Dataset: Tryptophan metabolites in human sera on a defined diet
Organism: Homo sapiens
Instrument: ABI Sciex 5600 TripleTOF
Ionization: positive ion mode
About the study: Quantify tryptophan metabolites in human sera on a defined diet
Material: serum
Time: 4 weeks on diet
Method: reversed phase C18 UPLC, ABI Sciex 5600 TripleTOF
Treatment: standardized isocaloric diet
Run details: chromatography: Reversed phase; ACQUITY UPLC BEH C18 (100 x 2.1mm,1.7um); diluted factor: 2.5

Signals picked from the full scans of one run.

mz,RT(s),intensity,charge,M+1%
467.420,1116,1.7e2,-,-
432.445,1116,7.8e1,-,-
421.380,1116,7.0e1,-,-
447.399,1116,6.0e1,-,-
491.516,1118,1.7e2,-,-
296.328,1118,6.9e1,-,-
477.498,1120,2.0e2,-,-
496.474,1120,8.2e1,-,-
491.431,1120,8.1e1,-,-
341.346,1120,5.7e1,-,-
306.191,1120,4.4e1,-,-
308.329,1122,5.9e2,1,25
415.321,1122,1.4e2,-,-
407.797,1122,1.3e2,-,-
123.109,1122,1.0e2,-,-
383.337,1122,9.1e1,-,-
291.300,1122,7.0e1,-,-
489.409,1122,6.2e1,-,-
295.182,1122,6.1e1,-,-
262.180,1122,5.7e1,-,-
227.222,1122,5.1e1,-,-
97.961,1122,4.9e1,-,-
56.015,1122,4.9e1,-,-
351.345,1122,4.7e1,-,-
255.262,1122,4.4e1,-,-
336.365,1125,2.0e2,1,27
371.863,1125,1.7e2,-,-
489.416,1125,1.7e2,-,-
303.251,1125,1.5e2,-,-
457.403,1125,1.3e2,-,-
495.462,1125,1.2e2,-,-
496.398,1125,1.1e2,-,-
449.416,1125,1.1e2,-,-
334.200,1125,8.6e1,-,-
397.881,1125,5.5e1,-,-
280.190,1125,5.0e1,-,-
226.977,1125,3.8e1,-,-
415.828,1125,3.7e1,-,-
145.136,1125,3.5e1,-,-
263.265,1127,7.6e2,1,23
279.263,1127,1.2e2,-,-
367.349,1127,1.1e2,-,-
313.178,1127,1.0e2,-,-
378.369,1127,9.8e1,-,-
256.293,1127,9.3e1,-,-
301.179,1127,6.8e1,-,-
221.139,1127,4.4e1,-,-
158.168,1127,4.2e1,-,-
242.310,1127,4.1e1,-,-
207.123,1127,3.6e1,-,-
431.438,1129,2.5e2,-,-
441.411,1129,8.6e1,-,-
395.378,1129,8.6e1,-,-
401.384,1129,7.5e1,-,-
366.416,1129,6.7e1,-,-
403.401,1129,5.8e1,-,-
373.314,1129,3.4e1,-,-
338.381,1132,6.0e2,1,27
390.819,1132,2.7e2,-,-
319.231,1132,2.7e2,-,-
55.044,1132,2.5e2,-,-
305.191,1132,2.0e2,-,-
256.254,1132,1.7e2,-,-
400.813,1132,1.1e2,-,-
283.208,1132,8.0e1,-,-
396.376,1132,8.0e1,-,-
391.881,1132,7.8e1,-,-
393.255,1132,7.6e1,-,-
215.148,1132,6.1e1,-,-
408.300,1132,4.9e1,-,-
408.806,1132,4.6e1,-,-
326.417,1132,3.7e1,-,-
181.103,1132,2.8e1,-,-
371.402,1134,2.1e2,-,-
311.180,1134,1.3e2,-,-
261.160,1134,1.2e2,-,-
447.435,1134,1.0e2,-,-
349.222,1134,1.0e2,-,-
297.312,1134,9.5e1,-,-
257.201,1134,8.4e1,-,-
277.247,1134,7.3e1,-,-
329.302,1134,7.1e1,-,-
368.233,1134,6.0e1,-,-
185.132,1134,5.3e1,-,-
487.370,1134,4.8e1,-,-
317.144,1134,4.7e1,-,-
351.220,1136,7.6e1,-,-
275.195,1136,6.5e1,-,-
315.210,1136,6.0e1,-,-
229.168,1136,5.6e1,-,-
151.127,1136,5.3e1,-,-
463.387,1136,4.8e1,-,-
243.237,1136,4.7e1,-,-
270.307,1136,4.4e1,-,-
51.013,1136,4.2e1,-,-
150.041,1136,3.9e1,-,-
411.314,1139,1.4e2,-,-
405.379,1139,8.4e1,-,-
387.309,1139,6.6e1,-,-
367.376,1139,6.0e1,-,-
397.426,1139,5.3e1,-,-
475.434,1139,5.0e1,-,-
279.299,1139,4.3e1,-,-
209.175,1141,5.3e2,-,-
299.328,1141,1.8e2,-,-
431.437,1143,4.6e2,-,-
424.828,1143,1.9e2,2,57
384.874,1143,7.0e1,-,-
255.258,1143,4.3e1,-,-
343.231,1143,4.2e1,-,-
371.807,1143,3.6e1,-,-
208.191,1145,6.0e2,-,-
173.149,1145,5.3e2,-,-
250.205,1145,5.3e2,1,18
399.816,1145,5.2e2,2,52
211.191,1145,5.2e2,-,-
244.217,1145,5.0e2,-,-
191.162,1145,4.5e2,-,-
193.178,1145,4.3e2,-,-
296.328,1145,3.8e2,-,-
198.205,1145,3.5e2,-,-
221.198,1145,3.4e2,-,-
266.202,1145,2.9e2,-,-
362.344,1145,2.8e2,-,-
412.826,1145,2.8e2,-,-
351.325,1145,2.6e2,2,49
406.340,1145,2.4e2,1,24
175.165,1145,2.3e2,-,-
308.330,1145,1.9e2,-,-
163.164,1145,1.8e2,-,-
350.336,1145,1.4e2,2,51
385.326,1145,1.1e2,-,-
341.235,1145,1.1e2,-,-
95.093,1145,1.1e2,-,-
181.176,1145,1.1e2,-,-
91.061,1145,9.9e1,-,-
445.372,1145,9.5e1,-,-
236.191,1145,9.5e1,-,-
249.197,1145,8.3e1,-,-
81.075,1145,8.1e1,-,-
397.803,1145,7.7e1,2,74
107.094,1145,7.4e1,-,-
214.203,1145,7.4e1,-,-
149.147,1145,6.4e1,-,-
147.129,1145,6.1e1,-,-
153.106,1145,5.0e1,-,-
133.112,1145,5.0e1,-,-
371.143,1145,4.7e1,-,-
97.073,1145,3.7e1,-,-
184.092,1150,7.5e2,1,10
411.820,1150,5.6e2,2,58
357.343,1150,5.2e2,2,53
262.282,1150,2.7e2,-,-
479.390,1150,2.6e2,-,-
423.820,1150,2.4e2,-,-
379.290,1150,2.0e2,2,54
403.824,1150,2.0e2,2,71
362.311,1150,1.9e2,2,49
410.812,1150,1.8e2,-,-
385.802,1150,1.5e2,2,70
380.289,1150,1.3e2,-,-
314.281,1150,7.6e1,-,-
97.109,1150,5.0e1,-,-
163.126,1150,4.3e1,-,-
56.015,1150,3.8e1,-,-
99.052,1150,3.0e1,-,-
256.291,1152,1.3e2,-,-
377.784,1152,1.1e2,-,-
378.287,1152,1.0e2,-,-
372.365,1152,9.5e1,-,-
361.314,1155,9.9e1,-,-
349.227,1155,9.3e1,-,-
144.010,1155,6.4e1,-,-
217.128,1157,2.5e2,-,-
173.096,1157,1.4e2,-,-
203.072,1157,1.0e2,-,-
133.040,1157,5.7e1,-,-
137.144,1157,5.0e1,-,-
121.037,1157,3.9e1,-,-
120.092,1159,2.6e1,-,-
209.101,1162,9.1e1,-,-
273.198,1162,7.8e1,-,-
158.170,1162,4.1e1,-,-
253.204,1164,5.4e1,-,-
155.120,1164,4.8e1,-,-
161.110,1164,3.3e1,-,-
176.990,1164,2.5e1,-,-
113.044,1164,2.3e1,-,-
140.972,1168,2.6e1,-,-
201.908,1168,2.6e1,-,-
138.142,1168,2.3e1,-,-
132.015,1171,1.8e2,-,-
147.036,1171,1.3e2,-,-
167.125,1171,9.0e1,-,-
182.004,1171,9.0e1,-,-
145.048,1171,7.7e1,-,-
241.278,1171,7.1e1,-,-
171.115,1171,6.7e1,-,-
185.134,1171,5.0e1,-,-
88.987,1171,4.9e1,-,-
